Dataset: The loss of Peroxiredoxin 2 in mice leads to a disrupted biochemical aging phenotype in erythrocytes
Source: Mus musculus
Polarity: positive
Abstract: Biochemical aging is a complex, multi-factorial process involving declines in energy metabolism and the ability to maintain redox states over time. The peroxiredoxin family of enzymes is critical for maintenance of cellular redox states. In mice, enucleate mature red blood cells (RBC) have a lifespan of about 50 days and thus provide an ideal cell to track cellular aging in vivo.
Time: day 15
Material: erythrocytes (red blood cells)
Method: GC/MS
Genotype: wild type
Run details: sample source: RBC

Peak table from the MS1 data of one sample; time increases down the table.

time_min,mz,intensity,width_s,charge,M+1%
11.83,72.6,1.8e5,2,-,-
11.85,300.0,6.4e4,2,-,-
11.86,96.1,7.0e4,1,-,-
11.86,283.4,6.6e4,1,-,-
11.87,190.7,6.8e4,1,-,-
11.88,69.0,6.7e4,1,-,-
11.89,301.1,6.8e4,1,-,-
11.90,93.1,6.9e4,2,-,-
11.91,208.1,1.4e5,6,-,-
11.91,96.1,7.3e4,2,-,-
11.92,135.1,6.7e4,1,-,-
11.93,225.0,2.1e5,1,-,-
11.93,253.2,2.0e5,1,1,20
11.93,227.3,1.4e5,1,-,-
11.93,296.2,1.2e5,2,-,-
11.93,148.1,9.1e4,3,-,-
11.93,243.2,8.0e4,1,1,18
11.93,147.3,2.5e5,3,-,-
11.93,315.2,2.4e5,1,1,30
11.93,387.2,2.4e5,1,-,-
11.93,298.1,2.2e5,1,-,-
11.93,369.0,1.7e5,1,-,-
11.93,314.2,1.7e5,1,-,-
11.93,209.1,1.5e5,1,-,-
11.93,206.6,1.4e5,1,-,-
11.93,388.2,1.1e5,1,-,-
11.93,283.1,1.1e5,1,1,22
11.93,341.1,8.5e4,2,1,24
11.93,269.2,7.8e4,1,-,-
11.93,297.7,1.3e5,2,-,-
11.93,133.2,1.2e5,1,-,-
11.93,225.3,9.0e4,2,-,-
11.93,314.8,6.5e4,2,-,-
11.93,66.1,6.5e4,2,-,-
11.95,131.0,7.4e4,2,-,-
11.95,281.2,1.3e5,2,-,-
11.95,56.2,1.2e5,1,-,-
11.97,149.2,6.5e4,1,-,-
11.98,74.6,9.2e4,1,-,-
12.00,221.3,8.8e4,2,-,-
12.01,211.0,8.8e4,2,-,-
12.01,340.7,7.1e4,2,-,-
12.01,429.1,6.4e4,2,-,-
12.01,211.2,1.7e5,2,1,17
12.01,315.1,1.3e5,1,-,-
12.01,267.1,6.4e4,2,-,-
12.02,299.1,3.2e5,1,1,28
12.02,243.2,1.3e5,1,1,24
12.02,343.2,1.2e5,1,1,18
12.02,72.2,1.2e5,4,-,-
12.02,133.0,1.1e5,1,-,-
12.02,341.5,9.1e4,1,-,-
12.02,191.3,1.3e5,1,-,-
12.02,206.2,1.1e5,2,-,-
12.02,129.2,8.1e4,2,-,-
12.03,191.0,1.2e5,3,-,-
12.04,67.1,1.9e5,3,-,-
12.04,93.1,7.9e4,3,-,-
12.04,121.2,6.9e4,1,-,-
12.04,221.0,6.8e4,3,-,-
12.05,337.2,6.4e4,1,-,-
12.06,74.2,1.1e5,4,-,-
12.06,77.1,8.0e4,3,-,-
12.06,109.4,7.8e4,2,-,-
12.07,129.1,3.2e5,1,-,-
12.07,55.1,2.7e5,1,-,-
12.07,339.4,2.6e5,2,1,27
12.07,69.1,1.8e5,1,-,-
12.07,145.0,1.7e5,2,-,-
12.07,97.1,1.6e5,1,-,-
12.07,116.2,1.5e5,1,-,-
12.07,132.1,1.4e5,1,-,-
12.07,96.2,1.4e5,3,-,-
12.07,81.1,1.3e5,1,-,-
12.07,95.2,1.1e5,1,-,-
12.07,76.0,1.1e5,2,-,-
12.07,68.0,9.1e4,2,-,-
12.07,57.2,8.5e4,2,-,-
12.07,130.1,8.3e4,1,-,-
12.07,54.1,7.9e4,3,-,-
12.07,83.0,7.3e4,2,-,-
12.07,79.0,7.0e4,2,-,-
12.07,222.3,6.8e4,1,-,-
12.07,84.1,6.5e4,3,-,-
12.07,109.0,6.4e4,2,-,-
12.07,105.2,6.3e4,1,-,-
12.08,145.3,8.3e4,3,-,-
12.08,221.1,6.5e4,2,-,-
12.09,281.1,1.2e5,5,-,-
12.10,209.2,1.3e5,2,-,-
12.10,206.5,1.0e5,1,-,-
12.13,299.1,1.5e5,1,-,-
12.13,72.4,1.3e5,1,-,-
12.13,188.2,7.6e4,2,-,-
12.15,342.0,8.4e4,1,-,-
12.15,206.7,2.5e5,2,-,-
12.15,72.5,2.4e5,2,-,-
12.15,115.5,7.3e4,2,-,-
12.15,74.2,2.9e5,1,-,-
12.15,133.1,1.2e5,2,-,-
